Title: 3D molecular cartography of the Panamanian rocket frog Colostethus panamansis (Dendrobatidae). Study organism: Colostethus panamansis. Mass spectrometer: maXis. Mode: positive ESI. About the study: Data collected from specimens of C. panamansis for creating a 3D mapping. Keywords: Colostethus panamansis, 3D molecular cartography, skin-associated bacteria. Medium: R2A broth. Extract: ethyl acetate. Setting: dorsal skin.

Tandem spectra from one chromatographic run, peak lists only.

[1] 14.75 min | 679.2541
- Abundant: 365.1357
- Less abundant: 103.0557	163.0788	337.1010	338.1083	366.1445	429.8629	470.7771	503.4683	504.5860	617.1636	627.8909	634.6002
- Low abundance: 227.0981	236.1709	462.8394	483.0225	494.8289	514.8892	577.2546	585.3669	615.4295

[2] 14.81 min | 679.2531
- Abundant: 337.0993	365.1339
- Less abundant: 200.1518	326.9042	366.1404	367.1389	373.0534	407.0521	423.5147	456.9953	458.7544	477.7802	482.7741	483.2097	487.3499	504.5748	509.9480	514.2722	521.6697	533.4452	622.0308	659.7139

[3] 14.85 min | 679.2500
- Abundant: 337.1017	365.1370
- Less abundant: 99.9867	177.0173	209.0749	248.9096	337.9066	338.1049	339.0391	366.1382	368.0820	372.9759	396.0652	414.8895	456.7820	478.8897	480.2105	481.8413	497.7757	498.7746	594.6567	607.6730

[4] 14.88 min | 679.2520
- Abundant: 337.1025	365.1373
- Less abundant: 243.0992	272.0805	315.2064	325.9153	338.1166	361.2133	366.1379	386.9428	408.8385	417.0808	638.9146
- Low abundance: 176.9183	387.0572	419.7348	458.9454	486.7579	496.8578	507.7525	538.9343	596.7308

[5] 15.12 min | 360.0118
- Abundant: 163.0744
- Less abundant: 105.0153	105.0356	137.0953	147.9805	149.0627	164.0762	240.9390	271.7037	280.8411	284.9301	346.8824	353.8672	357.2958
- Low abundance: 125.9139	168.9497	175.8990	256.1492	257.0657	258.9202	278.8169	342.8642

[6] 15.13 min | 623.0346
- Abundant: 477.9896	540.0056	558.0189	623.0327
- Less abundant: 289.9425	290.9245	291.9398	331.9529	351.9602	353.9553	373.9636	393.9707	413.9738	415.9723	455.9847	457.9831	475.9935	541.0061
- Low abundance: 309.9525	352.9445	395.9680	478.9895

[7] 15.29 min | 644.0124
- Abundant: 644.0094
- Less abundant: 117.0931	149.0603	152.0777	234.9147	245.9097	248.9777	300.0251	338.0728	392.4019	425.7675	460.9606	478.8040	485.0634	512.9916	550.6712	569.6825	595.7001	602.0283	621.9749	628.9526	639.7329

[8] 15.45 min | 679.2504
- Abundant: 337.1031	365.1337
- Less abundant: 217.9938	222.1198	338.1162	366.1379	378.0453	379.8065	400.4008	475.2383	486.0186	519.7232	526.2137	532.1202	571.0103	583.7007	602.0165	602.7456	606.6249	622.0198	634.7109	651.4952

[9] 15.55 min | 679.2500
- Abundant: 337.1046	365.1337
- Less abundant: 105.0318	149.0596	189.1237	197.0094	239.0659	312.3680	348.1618	349.8712	366.1361	410.0100	546.6330	549.6832	553.9672	562.2281	562.8262	562.9743	593.7838	605.9559	622.0193	622.0797

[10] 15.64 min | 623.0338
- Abundant: 477.9888	540.0052	558.0171	623.0321
- Less abundant: 289.9452	331.9563	351.9612	393.9713	413.9758	415.9717	455.9866	457.9823	475.9940	541.0082
- Low abundance: 269.9329	287.9447	291.9383	329.9583	353.9539	373.9597	478.9863	559.0175

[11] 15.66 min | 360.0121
- Abundant: 105.0334	163.0746
- Less abundant: 149.0628	164.0968	171.0893	221.0348	284.0666	302.1158	307.3694	320.9494
- Low abundance: 162.1378	174.9860	235.9732	242.0313	250.9437	275.3079	280.9773	282.9283	298.9888	332.9554

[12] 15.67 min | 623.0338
- Abundant: 477.9898	540.0065	558.0149	623.0324
- Less abundant: 289.9422	331.9531	351.9582	393.9698	413.9751	415.9722	455.9875	457.9834	475.9929	541.0076
- Low abundance: 274.9321	290.9291	329.9578	353.9546	373.9640	395.9667	478.9885	559.0187

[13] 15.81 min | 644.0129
- Abundant: 644.0128
- Less abundant: 147.0837	149.0625	171.0632	330.9102	337.1064	365.1518	410.8624	415.8752	424.9720	430.9439	440.7665	446.0130	473.8536	478.7482	499.9474	525.2806	533.6766	560.7024	564.7296	602.0261	622.0222

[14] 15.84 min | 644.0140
- Abundant: 644.0109
- Less abundant: 132.9847	149.0575	249.0207	263.0207	268.9822	329.1057	401.1169	409.0714	412.8522	427.1317	441.7975	512.9055	521.7047	541.9872	549.6910	602.0282	607.5396
- Low abundance: 225.9775	249.9448	497.9762	515.7402

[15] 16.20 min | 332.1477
- Abundant: 105.0337	149.0602
- Less abundant: 150.0633
- Low abundance: 105.0900	106.0369	202.9973	218.8717	233.1594	305.9416

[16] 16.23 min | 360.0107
- Abundant: 105.0346	163.0746
- Less abundant: 135.0484	142.0968	163.0163	164.0828	202.9307	211.9330	247.9551	260.9858	267.0620	269.0871	274.9633	289.1166	290.9755	309.1117	310.3592	318.0004	319.8541	329.0189	331.8838	332.2033

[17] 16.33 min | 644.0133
- Abundant: 644.0133
- Less abundant: 148.0191	149.0585	163.0794	296.8342	334.0990	363.2921	495.7603	497.8893	499.6013	542.7623	557.7690	582.0269	599.8088	602.0416	603.0342
- Low abundance: 291.9341	456.8990	499.8802	561.9984	597.9688

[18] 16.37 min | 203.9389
- Abundant: 203.9385
- Less abundant: 105.0335	146.0654	148.9585	149.0194	149.9048	163.0050	166.8958	167.9170	168.9278	174.9936	175.9136	179.0197	184.9818	185.9318	186.9393	201.9210	202.0735
- Low abundance: 130.9042	166.9346	184.9090	187.9265

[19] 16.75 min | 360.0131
- Abundant: 105.0350	163.0754
- Less abundant: 106.0394	109.0646	149.0585	164.0815	210.8799	211.1459	214.9708	226.9682	269.9160	285.9753	300.8512	349.2404
- Low abundance: 163.1307	175.0289	183.9169

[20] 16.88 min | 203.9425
- Abundant: 203.9388
- Less abundant: 116.9863	117.9412	128.9393	146.9601	148.9343	149.9055	150.9112	156.1783	161.1035	162.0723	166.9455	167.9189	168.9279	174.9893	178.9172	180.9653	184.9556	185.9288	186.0475	186.9301	187.0206

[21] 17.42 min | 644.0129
- Abundant: 149.0579	644.0081
- Less abundant: 150.0687	268.8632	288.0038	431.7784	485.7892	542.0103	577.9048	591.8065

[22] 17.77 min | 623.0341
- Abundant: 477.9888	540.0057	558.0179	623.0319
- Less abundant: 289.9421	329.9564	331.9542	351.9602	393.9703	413.9779	415.9719	455.9865	457.9825	475.9924	541.0098
- Low abundance: 245.9375	287.9461	333.9478	353.9563	373.9633	478.9847	559.0181

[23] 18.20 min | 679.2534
- Abundant: 337.1056	365.1352
- Less abundant: 195.0666	306.2704	339.1087	366.1417	622.0208
- Low abundance: 136.0701	213.2386	249.1301	254.1030	280.9793	308.0125	310.6819	338.1133	340.1053	370.8114	462.9695	468.8602	472.8721	510.0104	581.2866

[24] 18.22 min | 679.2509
- Abundant: 337.1035	365.1356
- Less abundant: 106.0374	338.1107	366.1362	367.1512	376.8594	390.9789	467.0862	521.9111
- Low abundance: 119.0517	121.1052	241.0986	271.0784	280.1029	287.9702	291.1674	340.8618	359.0783	550.0625	553.2295	580.9067

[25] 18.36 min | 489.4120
- Abundant: 444.3520	445.3540	489.4093
- Less abundant: 157.0989	171.0926	173.0878	175.0049	181.0271	207.0278	243.9785	251.1026	302.8916	312.8745	329.9523	341.9659	346.1401	363.1153	367.9881	369.2923	435.0902	446.3473	450.9621

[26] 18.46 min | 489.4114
- Abundant: 444.3506	445.3555
- Less abundant: 147.0482	163.0778	205.1312	216.1139	223.1321	271.1584	325.2616	371.9911	407.2184	446.3524	447.3589	486.2272
- Low abundance: 167.1104	215.1150	261.0652	273.2311	364.3635	366.0588	427.3385	472.4095

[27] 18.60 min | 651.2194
- Abundant: 337.1038
- Less abundant: 184.0748	338.1073
- Low abundance: 111.0415	124.0793	126.0563	135.9678	209.1130	261.1841	270.9723	277.7267	293.2507	309.1256	317.0475	327.1249	336.3796	337.0477	339.1396	366.1474	385.1954	523.8578	558.7234

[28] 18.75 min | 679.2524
- Abundant: 337.1035	365.1339
- Less abundant: 119.0101	129.9963	133.0853	134.0907	135.1167	147.1172	230.9819	263.1152	278.1147	289.1746	301.1617	338.1070	343.0329	366.1396	367.1484	379.1684	395.2056	445.2784	511.0487	579.3040

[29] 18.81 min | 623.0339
- Abundant: 477.9904	540.0065	558.0185	623.0309
- Less abundant: 287.9473	289.9418	290.9284	311.9489	331.9529	351.9629	393.9684	395.9663	413.9771	415.9745	455.9865	457.9842	475.9962	541.0095
- Low abundance: 125.9910	269.9357	274.9318	353.9531

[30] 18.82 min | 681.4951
- Abundant: 177.1131	337.1046	365.1368
- Less abundant: 133.0843	166.0905	199.1196	206.0654	221.1399	237.1328	245.1355	251.1661	266.1635	283.1727	311.2880	327.2090	338.1092	353.2141	366.1382	367.1498	619.0052	657.3627	675.9725

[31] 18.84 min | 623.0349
- Abundant: 477.9890	540.0056	623.0317
- Less abundant: 289.9414	331.9527	351.9592	373.9641	393.9689	413.9774	415.9720	455.9884	475.9911	541.0051	558.0184
- Low abundance: 269.9353	287.9481	333.9528	353.9531	457.9890	478.9930	559.0155

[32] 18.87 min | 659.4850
- Abundant: 133.0865	177.1124
- Less abundant: 102.0676	111.0774	135.0868	144.0758	166.0932	188.1010	209.1186	221.1380	253.2856	265.1552	283.1734	333.1872	337.1109	341.3492	353.2238	365.1360	419.2201	421.2393	493.2627	657.3561

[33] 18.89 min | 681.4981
- Abundant: 133.0880	177.1123	337.1068	365.1360
- Less abundant: 125.1354	144.0775	166.0883	188.1043	199.1300	209.1159	221.1391	251.1283	283.1663	283.1919	327.2054	333.1927	338.1096	341.3373	353.2242	366.1346	367.1690	422.2396

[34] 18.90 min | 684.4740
- Abundant: 133.0863	166.0915	177.1113	221.1340	377.2169
- Less abundant: 131.0729	134.0864	161.1187	169.1949	175.0936	178.1171	239.1456	283.1711	337.1034	367.1313	371.1606	385.3651	421.2357	430.3967	441.2658	681.2906	684.4676

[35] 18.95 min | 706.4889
- Abundant: 133.0861	177.1111	199.1245	365.1389	528.4265
- Less abundant: 134.0893	155.1014	166.0893	175.0994	178.1125	188.1076	210.1168	221.1413	232.1293	265.1576	283.1698	337.0970	341.3462	385.3720	421.2363	695.4963	706.4844

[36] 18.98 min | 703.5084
- Abundant: 133.0847	177.1116	188.1015	221.1382
- Less abundant: 144.0758	155.1038	161.1178	164.1008	166.0911	178.1139	199.1261	239.1473	243.1487	265.1522	309.1933	341.3396	365.1385	377.2209	385.3617	397.2377	694.9935	703.5034

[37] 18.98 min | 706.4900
- Abundant: 133.0865	177.1130	188.1013	365.1360
- Less abundant: 117.0917	131.0686	144.0746	166.0893	168.1054	175.0956	243.1472	283.1747	309.1899	327.1998	333.1975	341.3426	342.3484	366.1353	377.2122	528.4256	529.4212	546.4365

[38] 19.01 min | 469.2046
- Abundant: 469.2053
- Less abundant: 158.1536	180.0763	193.1930	207.0160	209.0811	210.0880	219.9407	229.0488	231.1030	235.1029	241.1646	261.1714	263.0504	269.1252	277.1504	283.1570	288.0652	295.1362	316.1246	370.2292	429.1384

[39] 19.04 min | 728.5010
- Abundant: 133.0859	177.1112	210.1153	221.1351	262.2525	283.1698	341.3400	377.2086
- Less abundant: 134.0897	166.0908	175.0968	178.1186	222.1408	253.3021	263.2568	331.1750	457.3086	701.3884	709.5823	719.4671	726.5229	728.5007

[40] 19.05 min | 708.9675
- Abundant: 133.0850	177.1143	708.9658
- Less abundant: 117.0889	144.0782	166.0917	188.1004	210.1178	283.1762	327.1967	333.1827	337.1064	341.3422	342.3485	358.2720	365.1365	366.1332	377.2132	499.3550	528.4226	697.4749	705.9794

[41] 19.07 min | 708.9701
- Abundant: 708.9659
- Less abundant: 117.0956	133.0874	144.0771	166.0852	167.0942	177.1123	188.1002	219.1141	221.1400	265.1636	337.1141	341.3418	365.1408	366.1340	377.2114	421.2504	471.3400	655.3588	705.9840	706.4833	706.9611

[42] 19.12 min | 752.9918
- Abundant: 752.9916
- Less abundant: 133.0870	144.0766	155.0972	166.0904	177.1092	188.1025	210.1161	221.1375	249.1649	254.1382	358.2701	365.1374	377.2152	419.2245	421.2489	441.3286	487.3177	639.3600	750.0082	750.5214	751.0236

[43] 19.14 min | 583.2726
- Abundant: 583.2710
- Less abundant: 297.1319	301.1689
- Low abundance: 119.1140	135.0483	171.1159	193.1994	202.0852	209.0760	217.0411	237.1103	243.1052	260.1111	279.0973	287.1599	305.1219	393.2362	450.9880	500.3187	537.2635	545.0333	581.2810

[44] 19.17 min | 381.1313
- Abundant: 381.1307
- Less abundant: 105.0739	234.1117	236.1362	291.1684	336.2253	337.2322
- Low abundance: 103.1294	105.0372	127.0974	139.0700	151.1373	163.0468	178.0823	193.0959	207.1075	221.1177	225.1647	263.1340	287.1593	292.1664	363.3163

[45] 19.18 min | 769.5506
- Abundant: 133.0856	177.1116	221.1378
- Less abundant: 117.0886	131.0698	144.0784	155.0969	166.0907	175.0956	188.1012	190.1231	199.1289	210.1121	265.1640	283.1765	297.3137	309.1927	336.2596	341.3450	385.3701	419.2286	769.5405

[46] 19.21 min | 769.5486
- Abundant: 133.0853	177.1126	188.1023	199.1265	341.3414
- Less abundant: 117.0920	144.0807	166.0919	169.1936	175.0963	210.1184	221.1385	253.2939	254.1435	265.1653	283.1731	309.1862	327.2089	342.3473	353.2156	415.2524	769.5587

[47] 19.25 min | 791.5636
- Abundant: 133.0859	177.1102	221.1408	341.3383
- Less abundant: 115.0720	134.0911	144.0762	155.1009	159.0958	166.0921	188.1011	199.1312	210.1206	243.1517	253.2887	265.1672	283.1739	297.3094	336.2483	337.1022	377.2124	388.2562

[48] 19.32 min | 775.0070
- Abundant: 775.0032
- Less abundant: 117.0942	133.0866	166.0903	177.1147	186.1265	188.1043	210.1136	229.1620	232.1402	283.1798	311.2929	341.3376	359.2357	377.2152	594.5517	596.5148	610.5763	745.4108	772.0357	772.5266	773.0276

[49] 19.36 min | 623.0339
- Abundant: 477.9893	540.0063	623.0303
- Less abundant: 269.9357	287.9495	289.9415	290.9285	331.9527	351.9599	391.9810	393.9723	413.9779	415.9755	455.9862	457.9814	475.9921	541.0116	558.0170
- Low abundance: 309.9539	311.9460	329.9615	373.9702

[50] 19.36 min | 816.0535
- Abundant: 117.0911	133.0871	177.1124	221.1389	813.5709	816.0488
- Less abundant: 144.0829	161.1163	166.0887	175.0965	188.1057	199.1250	210.1142	232.1263	265.1063	265.1634	276.1584	309.1854	327.1998	341.3402	385.3642	814.0714

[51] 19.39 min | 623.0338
- Abundant: 477.9887	540.0069	558.0175	623.0303
- Less abundant: 247.9317	269.9373	289.9454	290.9272	331.9544	351.9583	393.9716	395.9680	413.9740	415.9732	455.9889	457.9846	475.9954	541.0104	559.0174
- Low abundance: 329.9589	333.9502	353.9546

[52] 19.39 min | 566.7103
- Abundant: 133.0858	144.0764	166.0917	177.1134	188.1051	282.2780	283.1771	310.3111	311.3324	327.3358	369.3495	421.2425
- Less abundant: 180.1057	221.1363	232.1278	299.3031	327.1982	349.1835	377.2155	419.2304	525.2831	564.6011

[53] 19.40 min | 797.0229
- Abundant: 797.0165
- Less abundant: 117.0891	133.0873	134.0868	144.0774	166.0915	177.1121	188.1010	195.1281	210.1214	221.1383	232.1324	336.2563	358.2771	377.2063	411.3616	419.2288	794.0375	794.5411	794.6071	795.0281	795.3450

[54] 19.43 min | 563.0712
- Abundant: 133.0857	166.0909	177.1122	282.2775
- Less abundant: 124.0781	131.0724	144.0776	199.1252	210.1203	221.1382	232.1314	283.1742	289.1616	310.3165	311.3115	333.1834	377.2117	421.2392	481.2642	501.3244	525.2865	561.3866

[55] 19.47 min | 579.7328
- Abundant: 133.0865	166.0900	177.1113	188.1049	221.1385	283.1748	333.1909	337.1083	421.2378	569.3156
- Less abundant: 144.0758	175.0947	210.1183	232.1332	262.2574	289.1608	375.1959	377.2121	378.2175	419.2200	469.3507	485.3442

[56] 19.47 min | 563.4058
- Abundant: 131.0701	133.0852	177.1124	221.1378	282.2826	283.1749	299.3055	310.3089	333.1873
- Less abundant: 124.0820	144.0767	166.0901	175.0968	188.1020	232.1309	281.2917	327.3367	331.1751	365.1424	377.2162	465.2670	561.3499

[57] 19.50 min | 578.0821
- Abundant: 133.0849	177.1125	337.1080
- Less abundant: 117.0933	144.0780	175.0961	188.1053	210.1206	221.1358	239.1532	283.1772	289.1700	309.1889	311.2130	327.1953	333.1874	377.2062	419.2214	421.2411	437.2344	457.3111	463.2402

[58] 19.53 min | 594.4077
- Abundant: 133.0837	166.0910	177.1156	188.1044	221.1379	283.1758	310.3131	333.1925	377.2150
- Less abundant: 113.0635	124.0846	131.0706	144.0789	146.0927	155.1009	232.1275	309.3286	327.3358	419.2209	421.2443	422.2409	551.3063

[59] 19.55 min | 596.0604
- Abundant: 133.0857	144.0777	166.0952	177.1102	221.1369	283.1760	377.2203
- Less abundant: 102.0702	117.0905	134.0881	188.1033	210.1177	239.1531	254.1406	305.1593	310.3110	393.2067	421.2464	457.3345

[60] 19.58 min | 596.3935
- Abundant: 133.0869	166.0912	177.1100	188.1016	283.1720	377.2155	421.2390
- Less abundant: 131.0714	144.0747	199.0983	201.1096	210.1147	232.1296	289.1601	309.3249	310.3085	333.1860	437.2387	465.2764	471.3289	525.2844	568.2864
